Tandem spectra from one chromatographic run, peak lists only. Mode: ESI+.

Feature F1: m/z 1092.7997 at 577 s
strong (>30%): 309.278
medium (5-30%): 137.124 141.114 190.180 221.083 233.172 293.876 295.111 310.283 311.287 316.850 333.197 365.125 443.337 447.861 589.497 665.382 850.675 908.637 983.391 1088.859 1090.843

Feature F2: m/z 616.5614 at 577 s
strong (>30%): 269.244 283.261 309.276
medium (5-30%): 133.091 193.203 228.207 242.226 268.234 270.248 284.266 297.273 310.278 311.293 337.101 365.132 376.304 426.800 455.318 534.436 599.549 613.973 614.557

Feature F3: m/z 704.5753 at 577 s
strong (>30%): 365.135
medium (5-30%): 163.073 281.247 311.293 366.138
weak (<5%): 105.032 209.198 225.182 257.242 269.247 282.247 283.261 309.275 312.292 313.198 337.097 343.152 344.151 360.182 701.654 702.491 702.619

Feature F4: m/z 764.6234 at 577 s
strong (>30%): 283.261 762.676
medium (5-30%): 284.263 285.265 307.260 309.274 760.663 762.569
weak (<5%): 155.178 169.194 233.111 233.178 241.206 365.136 404.268 421.236 427.145 587.464 745.624 762.530 762.796 763.123

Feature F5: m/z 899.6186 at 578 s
strong (>30%): 173.153 337.104 896.676 897.175 897.680
medium (5-30%): 115.110 175.132 190.136 228.108 231.196 233.170 234.182 241.212 251.182 280.283 283.251 347.297 365.130 366.141 583.464 587.471 896.140

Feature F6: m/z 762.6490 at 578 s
strong (>30%): 283.261
medium (5-30%): 117.068 135.115 163.108 217.186 264.118 265.156 284.268 294.196 309.275 311.293 328.892 337.103 339.321 351.231 359.254 365.128 412.371 445.294 747.639 758.562 760.662

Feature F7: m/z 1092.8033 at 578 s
strong (>30%): 309.276
medium (5-30%): 98.067 113.057 132.986 137.017 149.091 161.019 166.161 206.118 247.239 250.114 265.962 269.701 273.022 275.089 291.267 310.279 353.320 365.128 527.316 621.393 1090.836

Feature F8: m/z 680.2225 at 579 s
strong (>30%): 337.101 365.134 366.136
medium (5-30%): 283.262 338.108 677.581 678.572
weak (<5%): 121.103 150.105 173.152 232.180 233.176 241.215 255.199 255.227 262.108 330.227 339.107 366.199 368.138 663.449 676.609

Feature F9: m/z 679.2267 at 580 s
strong (>30%): 337.103 365.136 366.138
medium (5-30%): 283.265 338.107 367.138 676.617
weak (<5%): 121.099 160.974 205.149 233.173 253.196 255.234 264.868 309.289 310.218 339.105 379.248 655.535 664.457 675.571 677.581

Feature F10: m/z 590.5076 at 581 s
strong (>30%): 255.230 283.260
medium (5-30%): 97.064 147.115 227.199 241.219 245.140 256.237 260.931 269.251 284.262 298.275 313.279 337.111 365.139 371.161 395.362 413.366 452.980 507.385 573.510 588.477

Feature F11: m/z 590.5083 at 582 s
strong (>30%): 255.230 283.261
medium (5-30%): 91.052 95.086 109.097 137.091 164.071 199.170 227.198 247.086 250.901 256.235 262.244 269.936 284.262 365.133 389.325 395.367 493.530 573.500 588.454 588.549

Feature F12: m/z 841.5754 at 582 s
strong (>30%): 173.153 838.631 839.134 839.644
medium (5-30%): 111.080 117.089 157.123 163.078 174.158 175.094 175.128 227.199 289.245 291.214 298.745 305.859 311.298 337.099 365.129 503.313 681.603 733.878

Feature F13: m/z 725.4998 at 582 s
strong (>30%): 722.551 723.052 723.561
medium (5-30%): 107.965 115.110 117.094 173.154 233.173 265.172 291.216 337.101 338.099 365.135 371.236 381.108 407.308 422.338 587.464 714.045 721.544 722.318 723.665

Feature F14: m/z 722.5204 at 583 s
strong (>30%): 173.152 283.260 365.136 381.108 714.540 720.213 720.551 720.632
medium (5-30%): 109.064 115.110 117.090 175.129 231.197 233.171 291.214 307.267 363.258 388.272 396.361 714.042 719.552 719.623

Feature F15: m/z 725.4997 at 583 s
strong (>30%): 722.551 723.054 723.560
medium (5-30%): 117.089 173.152 189.146 231.190 233.170 284.262 337.100 338.112 347.282 365.132 381.102 714.037 714.535 716.524 721.322 721.875 722.333 722.643 723.254

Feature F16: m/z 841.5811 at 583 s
strong (>30%): 838.634 839.140 839.643
medium (5-30%): 115.110 117.091 173.150 175.134 187.146 227.196 269.238 272.195 283.262 289.236 335.876 356.775 365.135 366.129 511.396 662.607 775.580 838.565 839.975

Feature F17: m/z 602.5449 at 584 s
strong (>30%): 255.230 283.261 365.135
medium (5-30%): 109.099 173.154 176.129 253.211 256.235 261.110 269.246 284.264 301.714 311.293 327.760 328.268 366.137 367.152 477.328 583.528 585.538 586.540 599.451

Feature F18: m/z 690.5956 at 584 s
strong (>30%): 255.230 283.262 309.281
medium (5-30%): 155.131 181.901 186.119 192.945 205.154 256.235 261.105 269.243 284.266 296.264 297.279 310.277 311.291 342.757 379.236 581.874 687.515 688.037 688.612

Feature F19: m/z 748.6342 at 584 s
strong (>30%): 269.244 283.262
medium (5-30%): 107.081 117.092 121.101 162.981 217.198 219.203 267.231 270.248 299.202 302.907 309.273 310.282 311.294 360.887 377.191 436.834 744.665 745.517 745.643 746.639

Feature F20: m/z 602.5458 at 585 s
strong (>30%): 255.231 283.261 365.135
medium (5-30%): 214.153 253.210 256.233 261.108 269.246 270.249 281.244 282.244 284.264 311.288 357.348 366.135 533.417 585.545 586.543 600.462 600.552
weak (<5%): 123.118 221.174

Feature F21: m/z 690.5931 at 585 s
strong (>30%): 255.229 269.244 283.260
medium (5-30%): 123.120 177.107 231.094 256.232 295.261 297.277 299.240 309.275 310.282 311.289 312.295 359.853 365.131 381.109 635.579 673.597 687.469 687.510 688.022

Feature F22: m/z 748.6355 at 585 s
strong (>30%): 269.245 283.258 309.276 746.653
medium (5-30%): 135.117 136.120 223.106 227.196 270.252 270.959 273.209 311.292 313.303 326.764 338.113 383.297 399.851 400.392 405.260 438.794 731.629 745.680

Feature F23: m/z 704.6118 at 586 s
strong (>30%): 365.133
medium (5-30%): 163.074 269.245 270.248 309.277 311.291 366.136 702.629
weak (<5%): 105.031 106.031 116.081 190.136 214.159 241.207 297.271 343.156 344.153 345.158 405.328 629.444 688.614 701.526

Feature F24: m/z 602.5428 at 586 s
strong (>30%): 255.229 283.263 365.135
medium (5-30%): 133.082 163.072 175.132 214.155 231.196 233.178 256.233 261.108 269.246 281.244 284.266 297.274 311.294 366.136 367.146 585.540 586.530 586.558 599.462

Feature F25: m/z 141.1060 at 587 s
strong (>30%): 112.085 113.088
medium (5-30%): 85.075 98.068 118.958

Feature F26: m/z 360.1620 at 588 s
strong (>30%): 105.032 163.074
medium (5-30%): 106.036 164.077
weak (<5%): 158.965 165.077 175.112 221.112 307.185

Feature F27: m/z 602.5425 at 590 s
strong (>30%): 255.229 283.263 365.134
medium (5-30%): 151.094 175.131 233.166 235.207 254.219 256.233 261.109 265.140 269.243 270.249 281.245 284.266 298.741 311.295 366.138 375.344 423.995 533.426 585.537

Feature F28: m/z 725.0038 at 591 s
strong (>30%): 722.552 723.052
medium (5-30%): 115.109 173.152 284.269 381.108 721.328 723.179
weak (<5%): 101.094 175.132 231.193 233.176 251.166 261.107 289.231 313.190 315.005 365.133 383.115 714.028 714.536 716.518

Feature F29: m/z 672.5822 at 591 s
strong (>30%): 281.248
medium (5-30%): 93.070 141.118 163.073 167.034 199.145 227.148 261.105 282.244 283.270 284.265 309.283 310.284 311.290 313.311 323.252 401.351 404.888 413.337 607.320 623.721 655.593

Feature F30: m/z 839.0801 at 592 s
strong (>30%): 97.100 117.090 173.150 175.130 185.139 200.955 231.190 233.173 247.161 255.161 337.102 465.337 528.411 835.718 836.705
medium (5-30%): 197.973 218.915 232.199 241.218 326.185 448.849 837.539

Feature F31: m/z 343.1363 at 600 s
strong (>30%): 163.073
medium (5-30%): 105.032 150.984 164.077 178.095 251.162 253.870 267.898 323.037 323.784
weak (<5%): 106.037 197.121 210.921 217.954 219.206 224.933 235.070 254.856 271.883 279.067 280.860 302.025

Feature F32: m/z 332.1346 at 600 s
strong (>30%): 105.031 149.058 150.061
medium (5-30%): 106.035
weak (<5%): 143.877 151.060 154.880 185.117 185.875 201.865 210.987 224.069 233.004 250.893 252.895 261.073 283.883 286.880 288.086 290.043 308.888 312.051

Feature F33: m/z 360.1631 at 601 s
strong (>30%): 163.073
medium (5-30%): 105.031 164.075
weak (<5%): 104.848 106.037 116.046 127.958 139.002 168.994 197.987 229.964 243.195 259.021 274.054 285.903 293.890 299.990 318.024 319.065 319.918 321.349

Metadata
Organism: Homo sapiens
Acquired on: maXis
Material: skin swab
Project: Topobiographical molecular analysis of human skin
